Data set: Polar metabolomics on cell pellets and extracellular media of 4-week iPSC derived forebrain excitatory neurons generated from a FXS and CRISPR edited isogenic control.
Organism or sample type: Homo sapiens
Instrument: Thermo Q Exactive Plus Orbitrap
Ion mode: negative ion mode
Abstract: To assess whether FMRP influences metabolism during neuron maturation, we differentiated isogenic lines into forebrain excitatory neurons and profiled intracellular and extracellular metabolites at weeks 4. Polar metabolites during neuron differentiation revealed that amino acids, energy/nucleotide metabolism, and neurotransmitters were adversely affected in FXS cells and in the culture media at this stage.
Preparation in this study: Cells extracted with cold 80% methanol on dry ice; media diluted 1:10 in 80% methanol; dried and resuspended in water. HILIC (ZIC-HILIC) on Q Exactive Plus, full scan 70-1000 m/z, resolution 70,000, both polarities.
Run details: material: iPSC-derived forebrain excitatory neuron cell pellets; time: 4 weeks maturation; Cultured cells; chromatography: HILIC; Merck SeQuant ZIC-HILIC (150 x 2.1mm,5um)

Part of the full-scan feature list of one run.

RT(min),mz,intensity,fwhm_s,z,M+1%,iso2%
4.11,176.046,8.8e5,43,-,-,-
4.11,188.093,8.1e5,39,-,-,-
4.11,151.062,8.1e5,43,-,-,-
4.11,239.105,8.1e5,34,-,-,-
4.11,230.105,8.0e5,39,-,-,-
4.11,137.046,8.0e5,21,-,-,-
4.11,177.041,8.0e5,39,-,-,-
4.11,182.047,7.9e5,39,-,-,-
4.11,104.024,7.5e5,21,-,-,-
4.11,199.062,7.5e5,43,-,-,-
4.11,185.046,7.4e5,39,-,-,-
4.11,149.035,7.4e5,40,-,-,-
4.11,226.073,7.0e5,29,1,3,-
4.11,203.057,6.8e5,43,-,-,-
4.11,79.029,6.7e5,23,-,-,-
4.11,97.003,6.6e5,19,-,-,-
4.11,117.045,6.6e5,43,-,-,-
4.11,218.068,6.5e5,37,-,-,-
4.11,85.003,6.1e5,17,-,-,-
4.11,144.019,6.1e5,39,-,-,-
4.11,170.046,6.1e5,43,-,-,-
4.11,215.093,6.0e5,37,-,-,-
4.11,217.073,5.9e5,43,-,-,-
4.11,190.062,5.8e5,39,-,-,-
4.11,126.030,5.8e5,19,-,-,-
4.11,124.014,5.7e5,19,-,-,-
4.11,197.083,5.6e5,43,-,-,-
4.11,213.078,5.5e5,43,-,-,-
4.11,94.040,5.4e5,21,-,-,-
4.11,180.077,5.4e5,43,-,-,-
4.11,201.089,5.4e5,43,-,-,-
4.11,146.046,5.2e5,21,-,-,-
4.11,212.057,5.2e5,43,-,-,-
4.11,230.068,5.1e5,23,1,4,-
4.11,126.019,5.0e5,17,-,-,-
4.11,141.030,5.0e5,20,-,-,-
4.11,137.071,5.0e5,44,-,-,-
4.11,219.088,4.9e5,39,-,-,-
4.11,119.048,4.8e5,39,-,-,-
4.11,106.044,4.8e5,11,-,-,-
4.11,149.082,4.7e5,41,-,-,-
4.11,187.073,4.7e5,39,-,-,-
4.11,206.068,4.7e5,40,-,-,-
4.11,244.084,4.6e5,34,-,-,-
4.11,174.041,4.5e5,41,-,-,-
4.11,226.110,4.4e5,4,-,-,-
4.11,108.032,4.3e5,23,-,-,-
4.11,180.041,4.3e5,20,-,-,-
4.11,106.036,4.2e5,14,-,-,-
4.11,96.044,4.2e5,53,-,-,-
4.11,216.052,4.1e5,23,-,-,-
4.11,178.073,4.0e5,43,-,-,-
4.11,182.056,4.0e5,29,-,-,-
4.11,168.041,3.9e5,21,-,-,-
4.11,139.014,3.8e5,17,-,-,-
4.11,141.066,3.8e5,24,-,-,-
4.11,176.093,3.5e5,36,-,-,-
4.11,72.992,3.5e5,19,-,-,-
4.11,152.082,3.4e5,39,-,-,-
4.11,167.057,3.3e5,21,-,-,-
4.11,215.105,3.3e5,59,-,-,-
4.11,268.096,3.3e5,10,-,-,-
4.11,188.046,3.3e5,29,-,-,-
4.11,103.029,3.2e5,44,-,-,-
4.11,257.079,3.2e5,9,-,-,-
4.11,137.058,3.1e5,16,-,-,-
4.11,167.045,2.9e5,23,-,-,-
4.11,112.003,2.9e5,20,-,-,-
4.11,112.998,2.9e5,43,-,-,-
4.11,106.016,2.9e5,17,-,-,-
4.11,221.068,2.8e5,6,-,-,-
4.11,151.025,2.7e5,16,-,-,-
4.11,201.041,2.7e5,11,-,-,-
4.11,185.070,2.6e5,9,-,-,-
4.11,270.111,2.6e5,22,-,-,-
4.11,209.067,2.6e5,13,-,-,-
4.11,245.079,2.6e5,5,-,-,-
4.11,101.982,2.5e5,17,-,-,-
4.11,195.052,2.4e5,11,-,-,-
4.11,273.111,2.4e5,29,-,-,-
4.11,185.057,2.3e5,6,-,-,-
4.11,265.085,2.2e5,16,1,11,-
4.11,178.098,2.2e5,10,-,-,-
4.11,271.132,2.0e5,9,-,-,-
4.11,226.092,1.9e5,9,-,-,-
4.11,228.100,1.8e5,4,-,-,-
4.11,174.086,1.8e5,11,-,-,-
4.11,234.063,1.7e5,10,-,-,-
4.11,246.100,4.1e5,14,-,-,-
4.11,269.116,4.0e5,39,-,-,-
4.11,222.078,3.7e5,14,-,-,-
4.11,258.100,2.9e5,43,-,-,-
4.11,260.115,1.9e5,5,-,-,-
4.13,75.007,1.3e6,111,-,-,-
4.13,191.057,1.2e6,43,-,-,-
4.13,174.078,1.2e6,43,-,-,-
4.13,176.057,8.6e5,39,-,-,-
4.13,172.051,6.7e5,39,-,-,-
4.13,100.003,6.3e5,20,-,-,-
4.13,95.060,5.2e5,180,-,-,-
4.13,129.030,3.6e5,20,-,-,-
4.13,174.030,3.3e5,39,-,-,-
4.13,106.004,3.1e5,7,-,-,-
4.13,192.088,3.0e5,43,-,-,-
4.13,156.041,3.0e5,21,-,-,-
4.13,204.052,2.9e5,41,-,-,-
4.13,284.127,2.6e5,7,-,-,-
4.13,190.081,2.6e5,54,-,-,-
4.13,244.120,2.5e5,19,-,-,-
4.13,192.041,2.5e5,14,-,-,-
4.13,245.116,2.4e5,14,-,-,-
4.13,235.083,2.3e5,5,-,-,-
4.13,103.039,2.2e5,20,-,-,-
4.13,298.106,2.1e5,7,-,-,-
4.13,188.065,1.8e5,7,-,-,-
4.13,254.080,1.8e5,9,-,-,-
4.16,91.021,2.0e5,38,-,-,-
4.18,124.059,3.5e5,44,-,-,-
4.18,204.077,1.9e5,7,-,-,-
4.18,92.974,1.8e5,17,-,-,-
4.18,157.086,1.8e5,11,-,-,-
4.20,106.044,2.7e5,6,-,-,-
4.20,96.032,2.6e5,6,-,-,-
4.23,121.028,7.0e5,6,-,-,-
4.27,232.120,2.0e5,4,-,-,-
4.30,240.085,2.3e5,13,-,-,-
4.32,121.028,6.9e5,7,-,-,-
4.32,110.957,3.3e5,13,-,-,-
4.37,224.094,6.3e5,9,-,-,-
4.37,197.058,3.2e5,7,-,-,-
4.37,221.104,2.8e5,74,-,-,-
4.37,129.030,2.8e5,9,-,-,-
4.37,215.105,2.6e5,7,-,-,-
4.37,188.046,2.6e5,28,-,-,-
4.37,163.070,2.5e5,7,-,-,-
4.37,221.068,2.4e5,5,-,-,-
4.37,144.043,2.3e5,7,-,-,-
4.37,112.014,2.1e5,17,-,-,-
4.37,148.087,2.1e5,6,-,-,-
4.37,151.025,2.1e5,6,-,-,-
4.37,147.075,2.0e5,13,-,-,-
4.37,208.062,1.9e5,6,-,-,-
4.37,154.025,1.8e5,6,-,-,-
4.37,219.052,1.8e5,6,-,-,-
4.37,145.039,1.7e5,13,-,-,-
4.39,95.979,2.2e5,13,-,-,-
4.39,133.065,1.8e5,17,-,-,-
4.44,121.028,7.5e5,9,-,-,-
4.44,128.932,2.6e5,51,-,-,-
4.44,437.215,2.5e5,27,1,29,-
4.44,281.099,1.7e5,23,-,-,-
4.46,84.950,6.8e5,11,-,-,-
4.46,102.055,1.8e5,11,-,-,-
4.49,252.100,4.3e5,24,-,-,-
4.49,271.132,1.9e5,16,-,-,-
4.51,130.050,3.5e5,41,-,-,-
4.51,134.046,3.2e5,51,-,-,-
4.51,148.014,2.8e5,13,-,-,-
4.51,163.070,2.2e5,16,-,-,-
4.51,93.019,1.9e5,10,-,-,-
4.51,165.066,1.9e5,19,-,-,-
4.51,197.046,1.8e5,10,-,-,-
4.56,115.014,1.0e6,13,-,-,-
4.56,243.100,7.5e5,20,-,-,-
4.56,230.105,7.4e5,21,-,-,-
4.56,241.084,6.9e5,21,-,-,-
4.56,255.100,6.2e5,21,-,-,-
4.56,229.084,5.7e5,13,-,-,-
4.56,188.082,4.0e5,40,-,-,-
4.56,253.085,4.0e5,21,-,-,-
4.56,244.084,3.7e5,21,-,-,-
4.56,206.068,3.7e5,28,-,-,-
4.56,164.057,3.4e5,21,-,-,-
4.56,278.116,3.2e5,20,-,-,-
4.56,139.061,3.2e5,11,-,-,-
4.56,234.100,3.2e5,13,-,-,-
4.56,259.095,3.1e5,30,-,-,-
4.56,93.027,3.1e5,37,-,-,-
4.56,179.093,3.0e5,23,-,-,-
4.56,241.121,2.8e5,13,-,-,-
4.56,240.100,2.8e5,20,-,-,-
4.56,222.078,2.8e5,21,-,-,-
4.56,127.014,2.7e5,20,-,-,-
4.56,145.059,2.7e5,24,-,-,-
4.56,181.072,2.6e5,18,-,-,-
4.56,83.032,2.5e5,17,-,-,-
4.56,167.045,2.5e5,28,-,-,-
4.56,154.025,2.4e5,9,-,-,-
4.56,166.025,2.4e5,9,-,-,-
4.56,163.025,2.4e5,20,-,-,-
4.56,242.068,2.4e5,14,-,-,-
4.56,273.111,2.4e5,16,-,-,-
4.56,227.094,2.3e5,21,-,-,-
4.56,109.998,2.3e5,10,-,-,-
4.56,106.016,2.3e5,10,-,-,-
4.56,245.079,2.3e5,13,-,-,-
4.56,112.998,2.3e5,13,-,-,-
4.56,205.109,2.2e5,14,-,-,-
4.56,224.058,2.1e5,11,-,-,-
4.56,133.015,2.1e5,7,-,-,-
